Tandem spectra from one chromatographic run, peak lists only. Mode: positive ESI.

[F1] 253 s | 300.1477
Product m/z: 145.9807, 180.1045, 240.8547, 268.2666, 290.8152, 300.1457
RA: 9, 10, 9, 20, 9, 999

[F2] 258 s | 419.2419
Product m/z: 135.1161, 137.1798, 145.0970, 147.0089, 155.0177, 173.0329, 245.2080, 265.2521, 275.1150, 283.0197, 291.6902, 293.0931, 303.0539, 329.1523, 331.2798, 332.2593, 337.2473, 345.3375, 348.2990, 359.2389, 360.4155, 361.1285, 373.4233, 374.6837, 378.2212, 384.1769, 385.2128, 388.9488, 400.1760, 401.2556, 402.2897, 403.1979
RA: 14, 36, 44, 31, 24, 40, 266, 145, 655, 84, 69, 276, 254, 148, 21, 36, 44, 232, 64, 406, 135, 35, 193, 107, 422, 63, 112, 276, 202, 999, 213, 135

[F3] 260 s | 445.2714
Product m/z: 203.1979, 240.8711, 290.3348, 304.8619, 325.3652, 328.7977, 331.9220, 335.3296, 340.8342, 343.2097, 357.1571, 362.1170, 363.0484, 364.0144, 367.3919, 384.4369, 385.2568, 386.4276, 387.0730, 388.0362, 392.9402, 410.3173, 414.4296, 427.1583, 428.2849, 429.1071, 436.9966
RA: 21, 93, 40, 48, 11, 27, 15, 33, 71, 37, 26, 14, 110, 69, 26, 33, 70, 113, 64, 15, 61, 85, 13, 122, 288, 999, 254

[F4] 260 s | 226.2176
Product m/z: 122.1021, 135.1604, 140.1871, 150.1475, 181.2250, 182.0925, 190.1623, 191.2398, 193.2146, 198.0913
RA: 272, 285, 739, 345, 209, 16, 172, 63, 999, 179

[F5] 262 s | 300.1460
Product m/z: 101.1344, 108.9734, 109.8997, 174.9441, 224.8069, 240.7787, 268.2630, 282.2446, 291.0453, 294.0587, 300.1459
RA: 7, 7, 7, 8, 7, 7, 11, 19, 8, 8, 999

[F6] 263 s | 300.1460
Product m/z: 132.1163, 162.0805, 167.1496, 211.2701, 212.0515, 237.2590, 238.2662, 239.0942, 242.2950, 255.2444, 257.1898, 259.0745, 264.2799, 268.2881, 271.3398, 281.9591, 283.1663
RA: 31, 18, 113, 32, 40, 238, 696, 266, 99, 507, 52, 300, 179, 814, 216, 999, 683

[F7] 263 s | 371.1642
Product m/z: 83.0155, 89.1141, 100.0056, 101.1219, 125.1034, 129.0097, 133.0801, 147.0651, 156.0665, 177.0992, 186.1352, 219.2660, 223.0667, 227.2368, 228.2274, 241.1041, 248.3048, 252.9043, 255.1774, 259.1021, 268.3103, 271.2368, 279.2540, 289.2137, 295.3433, 301.0967, 309.1558, 310.2549, 311.1763, 325.3253, 330.1430, 335.2104, 352.2645, 353.2578, 354.2423, 355.1646
RA: 58, 104, 68, 101, 36, 737, 128, 753, 43, 65, 55, 94, 94, 88, 83, 416, 75, 91, 44, 969, 579, 203, 101, 107, 95, 52, 79, 999, 478, 69, 65, 109, 124, 665, 377, 311

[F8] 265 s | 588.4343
Product m/z: 96.9129, 103.8940, 113.1318, 117.0908, 132.8930, 133.0864, 177.1128, 182.2108, 199.8768, 201.1863, 353.2127, 373.7231, 382.0729, 495.8513
RA: 57, 53, 51, 176, 54, 999, 259, 52, 69, 54, 60, 61, 60, 53

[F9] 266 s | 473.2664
Product m/z: 129.0071, 150.9745, 159.0850, 187.1811, 197.1613, 235.1533, 255.1895, 257.9739, 269.1849, 279.3156, 295.3394, 314.7531, 325.2255, 327.4070, 329.2177, 343.3243, 354.3978, 357.3568, 371.2887, 373.4611, 375.1383, 387.4059, 399.3386, 405.3132, 408.3441, 409.7997, 411.3409, 415.2979, 430.3399, 431.9455, 433.4030, 438.3969, 442.1818, 450.2720, 453.4147, 456.3433
RA: 161, 133, 97, 194, 199, 192, 197, 170, 150, 100, 200, 108, 120, 165, 336, 75, 250, 677, 69, 403, 229, 260, 155, 145, 231, 582, 127, 999, 126, 404, 112, 696, 262, 213, 254, 117

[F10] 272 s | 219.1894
Product m/z: 90.9932, 121.9133, 153.9269, 165.9005, 188.0249, 191.8215, 195.7768, 219.1891
RA: 21, 20, 24, 22, 21, 20, 20, 999

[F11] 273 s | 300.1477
Product m/z: 94.0920, 122.8313, 154.9444, 157.9510, 224.2254, 239.2498, 268.2661, 274.1803, 277.1630, 296.0818, 300.1458
RA: 6, 6, 7, 6, 6, 21, 14, 7, 7, 6, 999

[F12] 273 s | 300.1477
Product m/z: 74.0523, 90.0252, 103.9887, 106.0424, 123.0535, 145.0793, 161.1500, 169.1046, 188.1157, 196.0582, 207.1579, 218.2101, 238.2755, 239.2336, 240.2811, 241.8149, 258.2460, 268.3066, 272.2563, 283.2763
RA: 28, 26, 36, 40, 53, 46, 72, 12, 11, 37, 258, 97, 196, 999, 62, 139, 74, 354, 51, 164

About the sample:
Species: Homo sapiens
Instrument: LTQ Orbitrap Velos
Preparation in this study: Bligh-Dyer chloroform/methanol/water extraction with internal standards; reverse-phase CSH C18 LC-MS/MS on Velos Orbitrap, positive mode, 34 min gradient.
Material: cells
Treatment: viral protein orf6 plasmid
Time: 48 h
Strain: HEK293T
Data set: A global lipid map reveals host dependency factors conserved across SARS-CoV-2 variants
